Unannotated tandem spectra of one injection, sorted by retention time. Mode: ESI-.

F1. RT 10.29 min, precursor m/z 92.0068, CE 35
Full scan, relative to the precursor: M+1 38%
strong (>30%): 64.9339 67.8620 57.2938 58.5792 57.1199 75.3035 62.8861

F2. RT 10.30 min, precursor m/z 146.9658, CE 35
strong (>30%): 61.9881
weak (<5%): 115.8724 56.0664 74.0312 50.9798

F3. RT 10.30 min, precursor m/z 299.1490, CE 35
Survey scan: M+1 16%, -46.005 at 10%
strong (>30%): 299.1490 185.0077
medium (5-30%): 184.0152 186.0152 183.0116 199.0231
weak (<5%): 200.0314 187.9411 149.9850 150.0015 208.9216 56.0877 142.0650 208.8189 288.7696

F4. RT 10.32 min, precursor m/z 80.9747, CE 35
strong (>30%): 63.9331 76.6416 63.1578 56.5231 58.0205 51.8824 58.8774

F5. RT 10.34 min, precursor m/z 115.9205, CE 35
strong (>30%): 99.9255 115.9205
medium (5-30%): 89.5657 63.6992 64.5622 97.2326 65.7751

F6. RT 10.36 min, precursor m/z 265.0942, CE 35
strong (>30%): 96.9599
weak (<5%): 79.9571

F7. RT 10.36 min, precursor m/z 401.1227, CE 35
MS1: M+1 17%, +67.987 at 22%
strong (>30%): 265.1477
medium (5-30%): 96.9598
weak (<5%): 266.1508 333.1343 277.1615 112.9853 124.0149 185.8311 158.8326 91.9784

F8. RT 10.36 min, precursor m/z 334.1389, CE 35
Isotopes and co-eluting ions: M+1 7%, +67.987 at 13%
strong (>30%): 266.1511 96.9598
medium (5-30%): 265.1472 267.1433 98.9554
weak (<5%): 52.0191 60.0698 228.9903 331.0471 314.9887 80.8787

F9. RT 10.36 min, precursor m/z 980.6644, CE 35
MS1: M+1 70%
strong (>30%): 265.1477
medium (5-30%): 96.9598

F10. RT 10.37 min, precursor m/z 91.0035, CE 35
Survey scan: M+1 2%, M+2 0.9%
strong (>30%): 59.0859 76.1378 53.1557 52.5329 57.6722 73.7913 51.2026

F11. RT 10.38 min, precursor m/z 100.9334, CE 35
strong (>30%): 60.8410 77.1904 56.6785 68.5271 72.7762 57.1014 85.7906 57.5213 82.0503

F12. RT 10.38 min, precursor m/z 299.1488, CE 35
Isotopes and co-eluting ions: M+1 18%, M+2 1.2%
strong (>30%): 299.1491 185.0077
medium (5-30%): 184.0153 185.0166 183.0118
weak (<5%): 253.2535 186.0163 171.9997 119.0497 199.0229 81.9527 79.9570

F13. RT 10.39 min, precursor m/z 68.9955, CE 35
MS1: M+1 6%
strong (>30%): 51.0589 67.2147 56.6362 58.3761 65.4443

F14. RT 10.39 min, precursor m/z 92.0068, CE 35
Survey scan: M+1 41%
strong (>30%): 76.8644 77.9706 64.7087 67.1789 76.8522 62.7301 66.7674 82.7104 70.0429 61.1467

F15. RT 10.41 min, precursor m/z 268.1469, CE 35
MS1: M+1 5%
strong (>30%): 98.9556 268.1455
medium (5-30%): 98.9636
weak (<5%): 208.1555 196.8620 248.7917 261.2705 182.9859 53.9848

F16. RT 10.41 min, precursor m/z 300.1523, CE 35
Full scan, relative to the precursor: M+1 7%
strong (>30%): 300.1506 185.0077
medium (5-30%): 186.0107 185.0161
weak (<5%): 184.0146 71.0826 260.9781 187.0193 253.2525 183.0101 295.7576 237.9798 152.8056 120.0510

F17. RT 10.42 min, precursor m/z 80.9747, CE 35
strong (>30%): 73.6797 69.8605 55.7226 55.9806 69.3536 70.0790

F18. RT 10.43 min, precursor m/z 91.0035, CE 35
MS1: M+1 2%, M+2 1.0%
strong (>30%): 62.7108 61.5958 71.1872 51.0407 50.9664 72.5024 57.7582 84.3759 55.2674 77.5144

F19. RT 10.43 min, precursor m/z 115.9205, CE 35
strong (>30%): 99.9255 115.9204
medium (5-30%): 81.2075 101.5401 97.1512 64.1510 64.5898 79.2774 57.9670

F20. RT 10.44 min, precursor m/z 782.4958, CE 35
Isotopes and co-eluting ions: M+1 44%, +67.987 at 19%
strong (>30%): 253.2170 281.2483 714.5074
weak (<5%): 140.0116 78.9587 196.0378 478.2940 254.2209 715.5095 782.4947

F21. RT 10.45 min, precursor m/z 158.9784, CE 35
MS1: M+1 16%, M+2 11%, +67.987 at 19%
strong (>30%): 102.9884 130.9834
medium (5-30%): 68.9953 150.0056 150.0131 112.9850 149.9885 149.9811 86.9933

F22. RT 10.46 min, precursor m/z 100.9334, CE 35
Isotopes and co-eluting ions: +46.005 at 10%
strong (>30%): 79.9899 82.0528 73.9963 51.9729

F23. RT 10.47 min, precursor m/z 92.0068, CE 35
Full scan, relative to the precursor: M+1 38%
strong (>30%): 52.9117 85.7931 58.6273 75.6810 81.9618 78.3309

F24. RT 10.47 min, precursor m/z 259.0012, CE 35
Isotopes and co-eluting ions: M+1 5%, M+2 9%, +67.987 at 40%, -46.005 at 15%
strong (>30%): 154.9922 174.9982
medium (5-30%): 102.9484 58.9587 146.9374 160.8619 110.9382 129.8463 99.0739 85.9747 175.1240

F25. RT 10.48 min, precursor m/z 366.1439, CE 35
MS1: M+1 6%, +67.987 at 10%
strong (>30%): 298.1560 297.1528
medium (5-30%): 183.0118 299.1485
weak (<5%): 160.0054 263.0126 126.1066 79.0891

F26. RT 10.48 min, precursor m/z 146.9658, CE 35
strong (>30%): 61.9880
weak (<5%): 63.7559 56.1541 112.9365 70.1054 52.8223 80.2442

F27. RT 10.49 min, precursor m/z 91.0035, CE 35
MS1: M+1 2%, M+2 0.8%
strong (>30%): 63.1678 76.5798 60.0848 82.3860 50.3259 51.3927 55.5483 51.9063 53.6627 66.0757 50.5888 58.2055 51.1753 52.4242 57.4501

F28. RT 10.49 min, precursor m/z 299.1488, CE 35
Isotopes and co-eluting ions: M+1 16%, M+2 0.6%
strong (>30%): 299.1491 185.0077
medium (5-30%): 186.0155 184.0149 183.0117 185.0164
weak (<5%): 186.0246 171.9998 199.0236 81.9529 200.0311 119.0497 237.2217 209.1548 178.2136 120.8329 115.9951

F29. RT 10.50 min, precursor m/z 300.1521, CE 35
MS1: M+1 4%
strong (>30%): 300.1507
medium (5-30%): 185.0078 186.0102 185.0161
weak (<5%): 187.0181 232.9832 121.0349 72.9023 93.0635

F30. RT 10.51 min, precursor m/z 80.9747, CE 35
strong (>30%): 62.3272 79.4051 54.0343 55.7210 59.3690 74.8556 60.1711

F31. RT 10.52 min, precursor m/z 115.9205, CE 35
strong (>30%): 99.9254 115.9204
medium (5-30%): 112.0836 71.9739

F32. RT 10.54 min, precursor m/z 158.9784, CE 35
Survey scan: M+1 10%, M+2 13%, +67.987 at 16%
strong (>30%): 102.9883 130.9833
medium (5-30%): 68.9953 69.0068

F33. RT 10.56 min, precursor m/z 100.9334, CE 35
strong (>30%): 61.2469 57.9192 69.9776 79.7841 89.5215 80.6558 69.6456 78.6744 76.7791 61.4222 57.8157 69.4193

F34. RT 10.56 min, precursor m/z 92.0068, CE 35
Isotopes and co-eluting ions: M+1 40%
strong (>30%): 82.7807 54.6702 61.6440 59.1682 68.7986 72.4975 62.0969

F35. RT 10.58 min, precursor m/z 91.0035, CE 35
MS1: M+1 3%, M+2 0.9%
strong (>30%): 69.1869 67.3441 85.3162 69.5721 74.6694

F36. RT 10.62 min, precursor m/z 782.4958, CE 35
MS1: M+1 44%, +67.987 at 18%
strong (>30%): 253.2171 714.5073 281.2484
weak (<5%): 140.0114 78.9586 782.4960 196.0377 478.2935 715.5086 254.2210 309.1736 617.2383

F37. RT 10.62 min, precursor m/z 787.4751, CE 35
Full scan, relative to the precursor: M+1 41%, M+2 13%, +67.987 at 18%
strong (>30%): 253.2171 719.4862 255.2327
medium (5-30%): 152.9955
weak (<5%): 720.4883 78.9587 281.2484 254.2211 171.0063 736.9896 227.0327 295.2656 510.3076 483.2724 533.4973 318.9643 260.7675 206.9338 137.8920

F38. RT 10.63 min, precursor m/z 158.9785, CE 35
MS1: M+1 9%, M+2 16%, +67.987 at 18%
strong (>30%): 102.9884 130.9832
medium (5-30%): 68.9954 102.9921 86.9933 152.1939 112.9851 145.9084

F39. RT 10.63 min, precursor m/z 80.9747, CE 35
strong (>30%): 79.1167 51.6102 53.5460 63.8882 52.4680 70.2562

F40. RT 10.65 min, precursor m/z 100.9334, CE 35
strong (>30%): 93.2925 73.1069 61.2183 58.3981 58.8207

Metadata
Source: Vibrio cholerae
Instrument: Thermo Fusion Orbitrap
Sample: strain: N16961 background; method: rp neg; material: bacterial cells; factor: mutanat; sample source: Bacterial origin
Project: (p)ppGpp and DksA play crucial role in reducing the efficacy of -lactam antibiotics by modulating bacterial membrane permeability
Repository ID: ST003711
